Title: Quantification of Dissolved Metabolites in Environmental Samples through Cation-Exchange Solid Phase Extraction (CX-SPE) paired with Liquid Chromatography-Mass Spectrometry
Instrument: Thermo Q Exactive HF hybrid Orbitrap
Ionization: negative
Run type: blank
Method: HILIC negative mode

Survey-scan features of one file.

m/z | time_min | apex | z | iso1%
134.035 | 4.26 | 3.6e5 | - | -
61.001 | 4.29 | 3.1e5 | - | -
172.957 | 4.32 | 1.0e6 | - | -
114.935 | 4.43 | 5.0e5 | - | -
61.996 | 4.57 | 3.3e5 | - | -
154.947 | 4.60 | 4.2e5 | - | -
227.997 | 4.64 | 9.5e5 | - | -
65.013 | 4.70 | 1.1e6 | - | -
110.035 | 4.70 | 3.7e5 | - | -
66.009 | 4.70 | 3.0e5 | - | -
83.024 | 4.71 | 1.7e6 | - | -
82.040 | 4.71 | 9.8e5 | - | -
92.024 | 4.71 | 6.9e5 | - | -
81.045 | 4.71 | 4.6e5 | - | -
68.013 | 4.71 | 4.0e5 | - | -
163.062 | 4.71 | 3.9e5 | 1 | 8
124.051 | 4.71 | 2.6e5 | - | -
145.051 | 4.75 | 6.1e5 | - | -
122.035 | 4.75 | 2.7e5 | - | -
61.001 | 4.81 | 3.5e5 | - | -
139.031 | 4.84 | 6.0e5 | - | -
106.040 | 5.04 | 9.2e6 | 1 | 5
107.035 | 5.04 | 1.2e6 | - | -
120.056 | 5.04 | 5.1e5 | - | -
133.051 | 5.04 | 4.3e5 | - | -
121.051 | 5.04 | 3.9e5 | - | -
94.029 | 5.04 | 3.8e5 | - | -
68.013 | 5.04 | 3.6e5 | - | -
105.045 | 5.04 | 3.6e5 | - | -
90.009 | 5.04 | 3.4e5 | - | -
114.935 | 5.07 | 5.0e5 | - | -
61.978 | 5.14 | 6.8e5 | - | -
92.024 | 5.15 | 4.8e5 | - | -
163.062 | 5.15 | 3.1e5 | - | -
62.114 | 5.15 | 2.6e5 | - | -
61.987 | 5.18 | 3.3e8 | 1 | 0
146.965 | 5.18 | 3.3e6 | - | -
62.984 | 5.18 | 1.5e6 | - | -
273.077 | 5.18 | 1.3e6 | - | -
124.983 | 5.18 | 6.0e5 | - | -
250.892 | 5.18 | 3.7e5 | - | -
248.973 | 5.20 | 2.0e7 | 1 | 2
109.040 | 5.24 | 8.0e5 | - | -
178.081 | 5.24 | 3.8e5 | - | -
123.055 | 5.24 | 3.4e5 | - | -
122.035 | 5.24 | 2.6e5 | - | -
179.087 | 5.26 | 5.8e6 | 1 | 6
180.094 | 5.26 | 7.7e5 | 1 | 11
130.040 | 5.26 | 5.4e5 | - | -
235.954 | 5.26 | 3.8e5 | - | -
190.001 | 5.26 | 3.7e5 | - | -
135.097 | 5.29 | 3.1e5 | - | -
106.040 | 5.31 | 1.2e7 | - | -
107.035 | 5.31 | 1.8e6 | 1 | 5
109.040 | 5.31 | 1.4e6 | - | -
91.029 | 5.31 | 1.3e6 | - | -
65.013 | 5.31 | 1.1e6 | - | -
132.056 | 5.31 | 1.1e6 | 1 | 7
145.051 | 5.31 | 7.9e5 | - | -
92.024 | 5.31 | 7.4e5 | - | -
121.051 | 5.31 | 5.3e5 | - | -
131.035 | 5.31 | 5.0e5 | - | -
81.045 | 5.31 | 4.9e5 | - | -
105.045 | 5.31 | 4.9e5 | - | -
136.051 | 5.31 | 4.7e5 | - | -
163.062 | 5.31 | 4.7e5 | - | -
68.013 | 5.31 | 4.4e5 | - | -
82.029 | 5.31 | 4.2e5 | - | -
134.035 | 5.31 | 3.8e5 | - | -
147.067 | 5.31 | 3.7e5 | 1 | 16
159.067 | 5.31 | 3.7e5 | - | -
150.067 | 5.31 | 3.6e5 | - | -
122.035 | 5.31 | 3.3e5 | - | -
186.078 | 5.31 | 3.3e5 | - | -
66.009 | 5.31 | 3.2e5 | - | -
111.055 | 5.31 | 2.8e5 | - | -
114.935 | 5.34 | 4.4e5 | - | -
120.056 | 5.37 | 6.9e5 | - | -
107.043 | 5.37 | 5.9e5 | - | -
133.051 | 5.37 | 5.0e5 | - | -
118.040 | 5.37 | 4.3e5 | - | -
148.051 | 5.37 | 4.2e5 | - | -
90.009 | 5.37 | 2.7e5 | - | -
114.935 | 5.51 | 4.3e5 | - | -
91.029 | 5.59 | 7.8e5 | - | -
114.935 | 5.59 | 4.0e5 | - | -
114.935 | 5.73 | 4.1e5 | - | -
61.987 | 5.75 | 2.7e6 | - | -
200.002 | 5.76 | 1.0e6 | 1 | 9
89.023 | 5.78 | 1.1e6 | - | -
92.024 | 5.84 | 6.2e5 | - | -
183.004 | 5.91 | 5.2e5 | - | -
114.935 | 5.91 | 4.3e5 | - | -
106.040 | 6.02 | 9.7e6 | 1 | 6
83.024 | 6.02 | 1.7e6 | 1 | 3
109.040 | 6.02 | 1.4e6 | - | -
107.035 | 6.02 | 1.4e6 | - | -
65.013 | 6.02 | 1.3e6 | - | -
91.029 | 6.02 | 1.2e6 | 1 | 6
82.040 | 6.02 | 1.1e6 | - | -
92.024 | 6.02 | 8.8e5 | - | -
132.056 | 6.02 | 8.5e5 | 1 | 9
145.051 | 6.02 | 6.4e5 | 1 | 9
121.051 | 6.02 | 5.4e5 | - | -
120.056 | 6.02 | 5.4e5 | - | -
68.013 | 6.02 | 4.8e5 | - | -
66.009 | 6.02 | 4.3e5 | - | -
105.045 | 6.02 | 4.3e5 | - | -
81.045 | 6.02 | 4.1e5 | - | -
136.051 | 6.02 | 4.1e5 | - | -
163.062 | 6.02 | 4.0e5 | - | -
133.051 | 6.02 | 4.0e5 | - | -
110.035 | 6.02 | 4.0e5 | - | -
114.935 | 6.02 | 3.9e5 | - | -
171.067 | 6.02 | 3.7e5 | - | -
123.055 | 6.02 | 3.5e5 | - | -
134.035 | 6.02 | 3.4e5 | - | -
118.040 | 6.02 | 3.4e5 | - | -
159.067 | 6.02 | 3.3e5 | - | -
148.051 | 6.02 | 3.3e5 | - | -
147.067 | 6.02 | 3.2e5 | - | -
124.051 | 6.02 | 2.8e5 | - | -
65.997 | 6.02 | 2.7e5 | - | -
122.035 | 6.02 | 2.7e5 | - | -
186.078 | 6.02 | 2.7e5 | - | -
150.066 | 6.02 | 2.7e5 | - | -
108.019 | 6.02 | 2.5e5 | - | -
255.233 | 6.11 | 2.3e6 | - | -
61.996 | 6.11 | 3.0e5 | - | -
132.056 | 6.30 | 7.7e5 | - | -
130.040 | 6.30 | 4.0e5 | - | -
131.035 | 6.30 | 3.0e5 | - | -
134.035 | 6.31 | 2.6e5 | - | -
106.040 | 6.53 | 1.1e7 | 1 | 5
107.035 | 6.53 | 2.0e6 | - | -
109.040 | 6.53 | 1.5e6 | 1 | 6
91.029 | 6.53 | 1.3e6 | - | -
65.013 | 6.53 | 1.2e6 | - | -
132.056 | 6.53 | 1.1e6 | 1 | 7
145.051 | 6.53 | 8.8e5 | - | -
92.024 | 6.53 | 7.9e5 | - | -
120.056 | 6.53 | 7.4e5 | - | -
130.040 | 6.53 | 5.7e5 | - | -
136.051 | 6.53 | 5.7e5 | - | -
121.051 | 6.53 | 5.7e5 | - | -
105.045 | 6.53 | 5.6e5 | - | -
68.013 | 6.53 | 5.5e5 | - | -
131.035 | 6.53 | 5.3e5 | - | -
118.040 | 6.53 | 5.1e5 | - | -
133.051 | 6.53 | 5.0e5 | - | -
148.051 | 6.53 | 5.0e5 | - | -
134.035 | 6.53 | 4.9e5 | - | -
82.029 | 6.53 | 4.9e5 | - | -
163.062 | 6.53 | 4.8e5 | - | -
157.051 | 6.53 | 4.3e5 | - | -
159.067 | 6.53 | 4.3e5 | - | -
110.035 | 6.53 | 4.2e5 | - | -
147.067 | 6.53 | 4.0e5 | - | -
150.066 | 6.53 | 3.9e5 | - | -
122.035 | 6.53 | 3.8e5 | - | -
124.051 | 6.53 | 3.5e5 | - | -
186.078 | 6.53 | 3.4e5 | - | -
66.009 | 6.53 | 3.3e5 | - | -
95.024 | 6.53 | 3.1e5 | - | -
90.009 | 6.53 | 2.9e5 | - | -
175.062 | 6.53 | 2.8e5 | - | -
111.055 | 6.53 | 2.8e5 | - | -
107.024 | 6.53 | 2.7e5 | - | -
377.143 | 6.57 | 3.6e5 | - | -
61.987 | 6.67 | 2.3e6 | - | -
200.002 | 6.75 | 2.9e7 | 1 | 7
221.984 | 6.75 | 3.9e5 | - | -
256.237 | 6.77 | 4.5e5 | - | -
411.091 | 6.77 | 2.6e5 | 1 | 15
61.996 | 6.78 | 3.3e5 | - | -
61.987 | 6.80 | 2.5e6 | - | -
65.013 | 6.91 | 6.7e5 | - | -
61.996 | 6.91 | 2.8e5 | - | -
114.935 | 7.02 | 2.9e5 | - | -
122.975 | 7.02 | 2.8e5 | - | -
166.054 | 7.16 | 2.3e7 | - | -
168.049 | 7.16 | 1.1e6 | - | -
61.001 | 7.21 | 2.6e5 | - | -
114.019 | 7.24 | 5.5e5 | 1 | 6
214.018 | 7.25 | 3.0e5 | - | -
114.935 | 7.32 | 2.7e5 | - | -
114.935 | 7.38 | 2.9e5 | - | -
128.034 | 7.39 | 4.2e5 | 1 | 6
136.051 | 7.56 | 2.6e5 | - | -
61.996 | 7.64 | 3.0e5 | - | -
80.964 | 7.66 | 6.1e5 | - | -
206.047 | 7.66 | 5.8e5 | - | -
139.006 | 7.66 | 5.6e5 | - | -
172.991 | 7.70 | 5.4e6 | 1 | 6
61.001 | 7.70 | 3.1e5 | - | -
131.035 | 7.72 | 3.3e5 | - | -
79.956 | 7.73 | 2.6e5 | - | -
61.996 | 7.78 | 3.0e5 | - | -
228.033 | 7.80 | 4.8e5 | 1 | 11
61.997 | 7.86 | 2.7e5 | - | -
137.986 | 7.88 | 3.6e5 | - | -
167.057 | 7.95 | 1.2e6 | - | -
96.959 | 7.95 | 4.7e5 | - | -
139.965 | 8.02 | 4.7e5 | - | -
61.987 | 8.10 | 2.5e6 | - | -
107.036 | 8.25 | 7.2e5 | - | -
80.916 | 8.35 | 3.8e6 | - | -
78.918 | 8.35 | 3.1e6 | - | -
254.882 | 8.35 | 3.8e5 | - | -
252.884 | 8.35 | 3.6e5 | - | -
142.916 | 8.36 | 4.0e5 | - | -
140.918 | 8.36 | 4.0e5 | - | -
61.996 | 8.53 | 2.9e5 | - | -
170.996 | 8.55 | 5.9e5 | - | -
152.002 | 8.63 | 3.6e5 | - | -
120.056 | 8.64 | 3.5e5 | - | -
130.040 | 8.64 | 2.9e5 | - | -
131.035 | 8.64 | 2.8e5 | - | -
107.035 | 8.66 | 1.3e6 | 1 | 4
132.056 | 8.66 | 7.4e5 | - | -
91.029 | 8.66 | 6.6e5 | - | -
145.051 | 8.66 | 4.2e5 | 1 | 9
118.040 | 8.66 | 2.6e5 | - | -
92.024 | 8.67 | 3.7e5 | - | -
68.013 | 8.67 | 2.8e5 | - | -
165.981 | 8.72 | 4.4e5 | - | -
256.086 | 8.72 | 2.8e5 | - | -
167.997 | 8.75 | 7.3e5 | - | -
65.013 | 8.83 | 4.0e5 | - | -
136.051 | 8.83 | 2.8e5 | - | -
79.956 | 8.88 | 3.5e5 | - | -
137.986 | 8.89 | 9.6e6 | 1 | 2
120.959 | 8.89 | 3.7e5 | - | -
61.001 | 8.92 | 4.3e5 | - | -
61.996 | 8.95 | 3.1e5 | - | -
100.985 | 8.97 | 4.5e5 | - | -
131.035 | 9.00 | 2.9e5 | - | -
171.066 | 9.02 | 3.4e5 | - | -
133.051 | 9.02 | 2.6e5 | - | -
154.947 | 9.07 | 1.4e6 | - | -
118.040 | 9.14 | 2.6e5 | - | -
208.934 | 9.23 | 1.0e6 | - | -
246.057 | 9.23 | 4.3e5 | 1 | 9
286.912 | 9.24 | 5.2e5 | - | -
210.931 | 9.24 | 4.4e5 | - | -
187.097 | 9.27 | 3.9e5 | - | -
88.003 | 9.29 | 5.9e5 | - | -
80.964 | 9.40 | 7.4e5 | - | -
61.996 | 9.49 | 2.9e5 | - | -
96.976 | 9.81 | 8.9e5 | - | -
61.987 | 9.98 | 6.0e6 | - | -
107.035 | 9.98 | 2.9e6 | 1 | 5
132.056 | 9.98 | 1.5e6 | 1 | 8
121.051 | 9.98 | 1.2e6 | 1 | 5
82.040 | 9.98 | 8.0e5 | - | -
148.051 | 9.98 | 5.6e5 | - | -
133.051 | 9.98 | 5.6e5 | - | -
171.067 | 9.98 | 5.2e5 | 1 | 10
163.062 | 9.98 | 4.9e5 | - | -
131.035 | 9.98 | 4.9e5 | - | -
118.040 | 9.98 | 4.5e5 | - | -
134.035 | 9.98 | 4.4e5 | - | -
159.067 | 9.98 | 4.2e5 | - | -
66.009 | 9.98 | 4.2e5 | - | -
122.035 | 9.98 | 4.0e5 | - | -
157.051 | 9.98 | 3.9e5 | - | -
175.062 | 9.98 | 3.4e5 | - | -
135.067 | 9.98 | 3.2e5 | - | -
147.067 | 9.98 | 3.1e5 | - | -
90.009 | 9.98 | 3.1e5 | - | -
179.057 | 9.98 | 2.9e5 | - | -
100.985 | 10.01 | 4.8e5 | - | -
61.996 | 10.01 | 2.9e5 | - | -
230.013 | 10.09 | 1.1e6 | 1 | 9
176.993 | 10.09 | 3.5e5 | 2 | 22
145.051 | 10.19 | 6.9e5 | - | -
120.056 | 10.19 | 4.1e5 | - | -
130.040 | 10.19 | 3.2e5 | - | -
122.035 | 10.19 | 2.5e5 | - | -
61.987 | 10.20 | 3.2e6 | - | -
128.032 | 10.31 | 1.5e6 | - | -
95.975 | 10.31 | 7.4e5 | - | -
109.040 | 10.41 | 1.5e6 | 1 | 6
91.029 | 10.41 | 9.2e5 | - | -
65.013 | 10.41 | 8.2e5 | - | -
92.024 | 10.41 | 6.0e5 | - | -
136.051 | 10.41 | 4.8e5 | - | -
120.056 | 10.41 | 4.8e5 | - | -
81.045 | 10.41 | 4.1e5 | - | -
68.013 | 10.41 | 3.8e5 | - | -
82.029 | 10.41 | 3.8e5 | - | -
122.035 | 10.41 | 3.6e5 | - | -
150.067 | 10.41 | 3.5e5 | - | -
107.043 | 10.41 | 3.3e5 | - | -
110.035 | 10.41 | 3.1e5 | - | -
124.051 | 10.41 | 2.8e5 | - | -
186.078 | 10.41 | 2.7e5 | - | -
61.996 | 10.50 | 3.0e5 | - | -
129.018 | 10.52 | 1.1e6 | 1 | 5
85.028 | 10.53 | 3.0e5 | - | -
118.040 | 10.76 | 3.9e5 | - | -
195.051 | 10.82 | 9.9e5 | 1 | 7
61.987 | 10.87 | 2.3e6 | - | -
71.013 | 10.87 | 3.1e5 | - | -
115.003 | 10.88 | 1.4e6 | 1 | 5
121.051 | 11.05 | 3.5e5 | - | -
94.979 | 11.16 | 2.7e7 | - | -
76.969 | 11.16 | 3.5e6 | - | -
232.925 | 11.17 | 8.5e5 | - | -
154.947 | 11.19 | 2.1e6 | - | -
190.991 | 11.19 | 3.0e5 | 2 | 25
172.957 | 11.21 | 5.3e6 | - | -
95.979 | 11.21 | 1.4e6 | - | -
96.976 | 11.21 | 9.6e5 | - | -
61.001 | 11.24 | 2.9e5 | - | -
351.042 | 11.42 | 1.4e6 | 1 | 12
131.035 | 11.46 | 2.9e5 | - | -
80.964 | 11.48 | 7.3e5 | - | -
121.028 | 11.54 | 6.9e5 | 1 | 11
165.019 | 11.56 | 2.0e6 | 1 | 8
80.011 | 11.67 | 2.6e5 | - | -
61.987 | 11.72 | 2.0e6 | - | -
174.954 | 11.72 | 3.7e5 | - | -
173.957 | 12.02 | 5.4e5 | - | -
229.018 | 12.18 | 4.6e5 | 1 | 9
111.970 | 12.23 | 4.4e5 | - | -
120.056 | 12.62 | 4.5e5 | - | -
131.035 | 12.62 | 4.1e5 | 1 | 6
118.040 | 12.62 | 3.2e5 | - | -
133.051 | 12.62 | 2.7e5 | - | -
353.150 | 12.67 | 3.4e6 | 1 | 1
352.146 | 12.67 | 4.8e5 | - | -
61.001 | 12.67 | 4.1e5 | - | -
147.029 | 12.67 | 3.9e5 | - | -
389.126 | 12.67 | 3.3e5 | - | -
375.132 | 12.69 | 2.9e5 | - | -
121.043 | 12.75 | 6.7e6 | 1 | 5
117.018 | 12.75 | 2.7e5 | - | -
77.053 | 12.77 | 4.6e5 | - | -
171.015 | 12.79 | 5.7e5 | - | -
96.959 | 12.95 | 3.4e5 | - | -
96.959 | 13.10 | 3.9e5 | - | -
61.996 | 13.13 | 3.2e5 | - | -
91.029 | 13.15 | 6.7e5 | - | -
188.939 | 13.15 | 3.7e5 | - | -
103.003 | 13.24 | 3.2e5 | - | -
133.013 | 13.33 | 2.2e6 | - | -
122.967 | 13.36 | 3.7e5 | - | -
165.019 | 13.37 | 8.2e5 | 1 | 10
162.959 | 13.42 | 5.5e5 | - | -
294.904 | 13.42 | 2.9e5 | - | -
228.932 | 13.46 | 5.9e5 | - | -
61.997 | 13.82 | 2.6e5 | - | -
96.976 | 14.25 | 4.6e5 | - | -
200.986 | 14.35 | 9.3e6 | - | -
99.988 | 14.35 | 2.0e6 | 1 | 1
155.988 | 14.35 | 8.9e5 | 1 | 7
202.982 | 14.35 | 3.7e5 | 1 | 11
222.968 | 14.36 | 2.7e5 | - | -
201.989 | 14.40 | 6.2e5 | - | -
288.950 | 14.66 | 3.2e5 | - | -
61.001 | 14.66 | 2.7e5 | - | -
80.964 | 14.76 | 6.6e5 | - | -
88.987 | 14.81 | 4.5e6 | 1 | 2
138.970 | 14.89 | 4.3e6 | 1 | 2
96.959 | 14.90 | 4.9e7 | 1 | 0
118.941 | 14.90 | 2.2e6 | - | -
79.956 | 14.90 | 5.1e5 | - | -
97.958 | 14.90 | 4.1e5 | - | -
174.937 | 14.90 | 3.0e5 | - | -
196.923 | 14.90 | 2.8e5 | - | -
238.891 | 14.90 | 2.6e5 | - | -
194.927 | 14.92 | 3.2e6 | - | -
216.909 | 14.92 | 1.3e6 | - | -
252.915 | 14.92 | 7.0e5 | - | -
270.926 | 14.92 | 3.3e5 | - | -
61.987 | 14.95 | 1.3e6 | - | -
61.996 | 14.95 | 3.2e5 | - | -
96.976 | 14.98 | 4.6e5 | - | -
61.001 | 14.98 | 4.5e5 | - | -
216.981 | 15.02 | 2.9e5 | - | -
158.934 | 15.10 | 3.8e5 | - | -
95.979 | 15.12 | 6.5e5 | - | -
224.906 | 15.12 | 3.0e5 | - | -
61.987 | 15.13 | 1.4e6 | - | -
91.029 | 15.13 | 7.6e5 | - | -
120.056 | 15.13 | 4.2e5 | - | -
118.040 | 15.13 | 3.6e5 | - | -
122.035 | 15.13 | 2.8e5 | - | -
172.957 | 15.28 | 1.2e6 | - | -
61.987 | 15.30 | 1.4e6 | - | -
154.947 | 15.30 | 4.7e5 | - | -
96.976 | 15.30 | 4.3e5 | - | -
122.035 | 15.31 | 3.0e5 | - | -
82.040 | 15.54 | 3.9e5 | - | -
61.001 | 15.56 | 2.7e5 | - | -
96.976 | 15.61 | 3.8e5 | - | -
122.035 | 15.71 | 3.4e5 | - | -
96.976 | 15.82 | 3.9e5 | - | -
118.941 | 15.92 | 4.3e5 | 1 | 6
